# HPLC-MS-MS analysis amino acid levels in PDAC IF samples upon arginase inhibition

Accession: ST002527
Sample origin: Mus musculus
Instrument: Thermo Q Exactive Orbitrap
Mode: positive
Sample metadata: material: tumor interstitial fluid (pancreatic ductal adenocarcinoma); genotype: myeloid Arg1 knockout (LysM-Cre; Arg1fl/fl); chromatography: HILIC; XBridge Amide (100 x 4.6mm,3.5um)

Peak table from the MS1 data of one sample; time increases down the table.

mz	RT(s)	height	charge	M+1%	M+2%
377.974	552	1.0e5	-	-	-
196.952	552	1.0e5	-	-	-
248.915	552	1.0e5	-	-	-
263.943	552	1.0e5	-	-	-
266.839	552	9.6e4	-	-	-
302.063	552	9.6e4	-	-	-
247.912	552	8.7e4	-	-	-
281.937	552	7.4e4	-	-	-
169.974	552	6.2e4	-	-	-
334.873	553	7.1e5	-	-	-
264.927	553	6.1e5	-	-	-
310.847	553	5.2e5	-	-	-
292.882	553	5.2e5	-	-	-
138.919	553	4.5e5	-	-	-
210.873	553	3.2e5	-	-	-
294.929	553	2.4e5	-	-	-
336.871	553	2.3e5	-	-	-
274.852	553	2.0e5	-	-	-
116.891	553	1.9e5	-	-	-
191.982	553	1.9e5	-	-	-
470.806	553	1.8e5	-	-	-
180.871	553	1.8e5	-	-	-
192.906	553	1.7e5	-	-	-
208.013	553	1.7e5	-	-	-
248.896	553	1.5e5	-	-	-
266.925	553	1.2e5	-	-	-
364.902	553	1.0e5	-	-	-
195.977	553	9.4e4	-	-	-
180.966	553	9.4e4	-	-	-
215.031	553	8.2e4	-	-	-
80.987	553	6.8e4	-	-	-
346.873	553	6.5e4	-	-	-
288.886	553	5.9e4	-	-	-
154.955	553	5.6e4	-	-	-
96.928	555	7.4e5	-	-	-
165.967	555	6.4e5	-	-	-
196.961	555	4.2e5	-	-	-
362.904	555	3.9e5	-	-	-
310.819	555	3.7e5	-	-	-
374.826	555	3.6e5	-	-	-
434.867	555	3.5e5	-	-	-
214.840	555	3.2e5	-	-	-
432.850	555	2.8e5	-	-	-
408.795	555	2.4e5	-	-	-
416.855	555	2.3e5	-	-	-
406.826	555	2.3e5	-	-	-
222.899	555	2.2e5	-	-	-
408.823	555	1.9e5	-	-	-
392.906	555	1.7e5	-	-	-
98.000	555	1.6e5	-	-	-
340.019	555	1.6e5	-	-	-
193.998	555	1.5e5	-	-	-
182.888	555	1.3e5	-	-	-
460.881	555	1.2e5	-	-	-
418.853	555	1.1e5	-	-	-
205.962	555	1.1e5	-	-	-
312.844	555	1.0e5	-	-	-
164.935	555	1.0e5	-	-	-
268.809	555	9.3e4	-	-	-
472.803	555	9.2e4	-	-	-
139.915	555	8.9e4	-	-	-
335.073	556	3.8e5	-	-	-
410.985	556	3.5e5	-	-	-
454.832	556	3.1e5	-	-	-
373.029	556	2.8e5	-	-	-
294.845	556	2.5e5	-	-	-
124.923	556	2.2e5	-	-	-
277.103	556	2.2e5	-	-	-
463.082	556	1.8e5	-	-	-
198.959	556	1.0e5	-	-	-
124.059	556	9.5e4	-	-	-
315.059	556	8.7e4	-	-	-
314.844	556	8.6e4	-	-	-
121.016	556	7.6e4	-	-	-
184.886	556	6.7e4	-	-	-
201.112	556	4.2e4	-	-	-
162.899	558	7.8e5	-	-	-
196.868	558	5.7e5	-	-	-
292.875	558	5.5e5	-	-	-
320.915	558	5.1e5	-	-	-
318.899	558	4.2e5	-	-	-
346.930	558	3.7e5	-	-	-
294.873	558	3.7e5	-	-	-
400.881	558	3.4e5	-	-	-
438.857	558	3.2e5	-	-	-
418.892	558	3.1e5	-	-	-
136.949	558	2.6e5	-	-	-
390.852	558	2.3e5	-	-	-
358.853	558	2.2e5	-	-	-
158.913	558	2.1e5	-	-	-
138.933	558	2.1e5	-	-	-
136.920	558	2.0e5	-	-	-
136.930	558	1.9e5	-	-	-
482.885	558	1.8e5	-	-	-
304.902	558	1.7e5	-	-	-
488.829	558	1.6e5	-	-	-
75.057	558	1.5e5	-	-	-
86.909	558	1.4e5	-	-	-
416.876	558	1.4e5	-	-	-
136.196	558	1.1e5	-	-	-
194.899	558	1.1e5	-	-	-
270.914	558	1.0e5	-	-	-
258.878	558	1.0e5	-	-	-
167.965	558	1.0e5	-	-	-
278.871	558	8.7e4	-	-	-
393.285	558	6.8e4	-	-	-
204.927	559	5.3e5	-	-	-
248.954	559	4.0e5	-	-	-
222.939	559	3.4e5	-	-	-
384.907	559	2.6e5	-	-	-
342.878	559	2.4e5	-	-	-
260.934	559	2.1e5	-	-	-
374.878	559	2.0e5	-	-	-
180.894	559	2.0e5	-	-	-
472.856	559	1.8e5	-	-	-
402.918	559	1.8e5	-	-	-
428.933	559	1.3e5	-	-	-
376.876	559	1.3e5	-	-	-
194.967	559	1.1e5	-	-	-
395.011	559	1.1e5	-	-	-
80.954	559	9.8e4	-	-	-
438.913	559	9.3e4	-	-	-
422.884	560	4.2e5	-	-	-
149.993	560	3.8e5	-	-	-
84.911	560	3.5e5	-	-	-
106.950	560	3.5e5	-	-	-
278.899	560	3.3e5	-	-	-
302.926	560	3.1e5	-	-	-
122.945	560	2.8e5	-	-	-
225.026	560	1.5e5	-	-	-
216.014	560	1.4e5	-	-	-
357.055	560	1.4e5	-	-	-
187.069	560	1.3e5	-	-	-
178.024	560	1.3e5	-	-	-
135.977	560	1.2e5	-	-	-
278.955	560	1.2e5	-	-	-
178.059	560	1.1e5	-	-	-
192.159	560	9.3e4	-	-	-
276.901	562	6.1e5	-	-	-
96.922	562	6.0e5	-	-	-
368.933	562	5.2e5	-	-	-
330.956	562	4.3e5	-	-	-
358.904	562	2.9e5	-	-	-
146.925	562	2.9e5	-	-	-
488.913	562	2.8e5	-	-	-
304.942	562	2.4e5	-	-	-
326.905	562	2.3e5	-	-	-
466.911	562	1.8e5	-	-	-
98.919	562	1.7e5	-	-	-
412.960	562	1.6e5	-	-	-
152.975	562	1.5e5	-	-	-
456.881	562	1.3e5	-	-	-
360.902	562	1.3e5	-	-	-
466.931	562	1.2e5	-	-	-
176.008	562	1.1e5	-	-	-
75.235	562	1.1e5	-	-	-
182.986	562	1.0e5	-	-	-
360.958	562	8.5e4	-	-	-
232.980	563	5.1e5	-	-	-
286.952	563	3.8e5	-	-	-
450.936	563	3.5e5	-	-	-
262.925	563	3.2e5	-	-	-
440.907	563	2.5e5	-	-	-
160.958	563	1.1e5	-	-	-
216.985	563	8.8e4	-	-	-
314.982	565	7.3e5	-	-	-
188.953	565	5.3e5	-	-	-
472.939	565	4.4e5	-	-	-
342.930	565	3.5e5	-	-	-
265.112	565	3.0e5	-	-	-
146.011	565	2.2e5	-	-	-
178.925	565	1.9e5	-	-	-
344.928	565	1.2e5	-	-	-
192.040	565	1.1e5	-	-	-
231.996	565	1.1e5	-	-	-
352.959	566	7.1e5	-	-	-
434.962	566	4.5e5	-	-	-
186.978	566	3.6e5	-	-	-
396.985	566	3.1e5	-	-	-
424.933	566	2.8e5	-	-	-
478.988	566	2.0e5	-	-	-
71.242	566	1.8e5	-	-	-
450.958	566	1.5e5	-	-	-
426.930	566	1.5e5	-	-	-
406.967	566	1.5e5	-	-	-
200.041	566	1.4e5	-	-	-
310.931	566	1.3e5	-	-	-
243.996	566	9.6e4	-	-	-
91.742	566	8.0e4	-	-	-
151.980	566	7.5e4	-	-	-
104.987	568	5.6e5	-	-	-
62.982	568	5.4e5	-	-	-
284.959	568	4.9e5	-	-	-
146.024	568	2.2e5	-	-	-
105.046	568	2.1e5	-	-	-
284.916	568	1.0e5	-	-	-
104.986	569	3.3e5	-	-	-
269.045	569	2.4e5	-	-	-
105.029	569	2.2e5	-	-	-
123.053	569	1.9e5	-	-	-
105.038	569	1.8e5	-	-	-
269.010	570	7.7e5	-	-	-
229.025	570	2.8e5	-	-	-
216.022	570	2.3e5	-	-	-
105.002	570	2.2e5	-	-	-
120.003	570	2.2e5	-	-	-
148.084	570	2.1e5	-	-	-
105.001	570	1.8e5	-	-	-
148.023	570	1.5e5	-	-	-
62.486	570	7.4e4	-	-	-
146.024	572	3.2e5	-	-	-
272.006	572	2.4e5	-	-	-
105.046	572	2.4e5	-	-	-
104.963	572	1.8e5	-	-	-
166.017	572	1.5e5	-	-	-
284.009	572	1.5e5	-	-	-
210.956	572	9.7e4	-	-	-
62.982	573	6.9e5	-	-	-
269.022	573	5.0e5	-	-	-
463.014	573	4.1e5	-	-	-
123.003	573	1.6e5	-	-	-
105.494	573	1.4e5	-	-	-
125.071	573	1.2e5	-	-	-
144.065	573	7.8e4	-	-	-
187.026	574	4.2e5	-	-	-
186.977	574	3.8e5	-	-	-
269.049	574	3.0e5	-	-	-
187.045	574	2.9e5	-	-	-
176.029	574	2.7e5	-	-	-
206.040	574	2.3e5	-	-	-
351.036	574	1.7e5	-	-	-
185.807	574	1.5e5	-	-	-
190.002	574	1.4e5	-	-	-
271.063	574	1.3e5	-	-	-
266.957	574	1.3e5	-	-	-
149.018	574	1.1e5	-	-	-
67.248	576	5.3e5	-	-	-
106.039	576	2.9e5	-	-	-
298.024	576	2.6e5	-	-	-
164.029	576	1.9e5	-	-	-
229.141	576	1.8e5	-	-	-
108.250	576	1.7e5	-	-	-
76.479	576	7.6e4	-	-	-
246.951	577	7.7e5	-	-	-
134.019	577	7.1e5	-	-	-
381.012	577	6.4e5	-	-	-
87.749	577	2.5e5	-	-	-
410.956	577	2.3e5	-	-	-
132.003	577	2.2e5	-	-	-
492.959	577	1.6e5	-	-	-
183.083	577	1.6e5	-	-	-
244.052	577	1.2e5	-	-	-
180.904	577	9.6e4	-	-	-
350.983	579	7.5e5	-	-	-
104.999	579	3.7e5	-	-	-
269.026	579	3.6e5	-	-	-
65.013	579	3.2e5	-	-	-
146.014	579	3.1e5	-	-	-
78.031	579	2.2e5	-	-	-
258.069	579	1.1e5	-	-	-
62.486	579	1.1e5	-	-	-
104.977	579	8.9e4	-	-	-
168.064	579	8.7e4	-	-	-
63.998	579	8.3e4	-	-	-
162.050	580	2.7e5	-	-	-
105.022	580	1.5e5	-	-	-
64.030	580	9.3e4	-	-	-
176.066	582	2.8e5	-	-	-
104.982	582	2.3e5	-	-	-
105.000	582	2.1e5	-	-	-
77.091	582	9.9e4	-	-	-
62.982	583	6.3e5	-	-	-
300.012	583	1.5e5	-	-	-
269.034	583	1.4e5	-	-	-
186.938	583	9.9e4	-	-	-
64.977	583	9.7e4	-	-	-
104.963	584	1.8e5	-	-	-
186.926	584	1.7e5	-	-	-
262.981	584	1.7e5	-	-	-
187.023	586	3.7e5	-	-	-
269.047	586	2.7e5	-	-	-
351.074	586	1.0e5	-	-	-
187.007	587	6.9e5	-	-	-
351.019	587	6.7e5	-	-	-
433.028	587	4.5e5	-	-	-
146.025	587	3.4e5	-	-	-
187.027	587	2.8e5	-	-	-
268.970	587	2.5e5	-	-	-
188.192	587	2.3e5	-	-	-
160.034	587	2.3e5	-	-	-
185.810	587	2.1e5	-	-	-
266.952	587	2.1e5	-	-	-
105.495	587	1.7e5	-	-	-
104.493	587	1.6e5	-	-	-
387.003	587	1.5e5	-	-	-
294.963	587	1.4e5	-	-	-
450.957	587	1.0e5	-	-	-
187.010	589	3.7e5	-	-	-
305.000	589	3.2e5	-	-	-
187.011	589	2.7e5	-	-	-
62.982	590	7.7e5	-	-	-
186.961	590	1.3e5	-	-	-
282.978	590	7.1e4	-	-	-
82.945	591	3.5e5	-	-	-
419.991	591	1.4e5	-	-	-
224.951	591	1.4e5	-	-	-
398.923	591	1.1e5	-	-	-
463.298	591	8.8e4	-	-	-
105.014	591	8.6e4	-	-	-
104.968	591	7.9e4	-	-	-
96.044	591	7.4e4	-	-	-
408.959	593	7.5e5	-	-	-
490.962	593	5.7e5	-	-	-
228.983	593	2.8e5	-	-	-
268.948	593	2.4e5	-	-	-
75.057	593	1.8e5	-	-	-
258.069	593	1.3e5	-	-	-
62.486	593	9.8e4	-	-	-
174.014	593	7.1e4	-	-	-
104.998	594	5.8e5	-	-	-
186.965	594	5.0e5	-	-	-
186.981	594	4.5e5	-	-	-
104.979	594	3.8e5	-	-	-
105.005	594	3.4e5	-	-	-
147.016	594	1.9e5	-	-	-
187.065	594	1.8e5	-	-	-
105.022	594	1.7e5	-	-	-
268.881	594	1.4e5	-	-	-
269.118	594	1.4e5	-	-	-
92.110	594	1.3e5	-	-	-
115.069	594	1.1e5	-	-	-
218.009	595	1.2e5	-	-	-
64.021	595	1.0e5	-	-	-
293.008	595	9.0e4	-	-	-
187.061	595	8.8e4	-	-	-
132.987	595	6.5e4	-	-	-
105.030	597	2.3e5	-	-	-
188.191	598	1.3e5	-	-	-
145.998	598	6.5e4	-	-	-
375.965	600	3.8e5	-	-	-
492.941	600	2.6e5	-	-	-
136.048	600	2.4e5	-	-	-
187.015	600	2.0e5	-	-	-
104.956	600	1.9e5	-	-	-
187.083	600	1.9e5	-	-	-
245.957	600	1.1e5	-	-	-
138.026	600	7.8e4	-	-	-
120.081	600	6.4e4	-	-	-
469.328	600	6.0e4	-	-	-
371.978	601	6.5e5	-	-	-
485.985	601	2.8e5	2	32	-
457.969	601	2.1e5	-	-	-
472.997	601	1.7e5	-	-	-
349.996	601	1.3e5	-	-	-
189.970	601	9.8e4	-	-	-
271.973	601	8.4e4	-	-	-
190.002	601	7.6e4	-	-	-
228.196	601	6.3e4	-	-	-
344.910	601	6.3e4	-	-	-
387.003	601	5.8e4	-	-	-
162.951	603	6.9e5	-	-	-
410.939	603	3.7e5	-	-	-
328.953	603	3.5e5	-	-	-
306.953	603	2.1e5	-	-	-
426.987	603	2.0e5	-	-	-
271.981	603	1.1e5	-	-	-
432.921	603	1.0e5	-	-	-
406.967	603	9.9e4	-	-	-
328.935	604	4.7e5	-	-	-
81.988	604	1.9e5	-	-	-
121.974	604	1.6e5	-	-	-
212.972	604	1.3e5	-	-	-
187.018	604	1.2e5	-	-	-
268.966	604	1.2e5	-	-	-
200.975	604	1.1e5	-	-	-
107.967	604	1.1e5	-	-	-
146.028	604	8.6e4	-	-	-
322.969	604	8.6e4	-	-	-
419.992	604	8.0e4	-	-	-
105.010	604	5.7e4	-	-	-
426.931	604	5.5e4	-	-	-
67.042	604	5.3e4	-	-	-
289.975	605	7.5e5	-	-	-
104.980	605	2.8e5	-	-	-
228.992	605	1.1e5	-	-	-
453.981	607	3.9e5	-	-	-
350.918	607	3.5e5	-	-	-
227.016	607	1.5e5	-	-	-
128.948	607	1.1e5	-	-	-
232.980	607	7.6e4	-	-	-
104.971	607	6.5e4	-	-	-
64.022	608	9.3e4	-	-	-
384.947	608	8.7e4	-	-	-
117.084	608	8.5e4	-	-	-
496.958	608	6.8e4	-	-	-
104.974	608	6.1e4	-	-	-
434.984	610	5.9e5	-	-	-
246.933	610	5.8e5	-	-	-
267.993	610	3.1e5	-	-	-
144.985	610	3.0e5	-	-	-
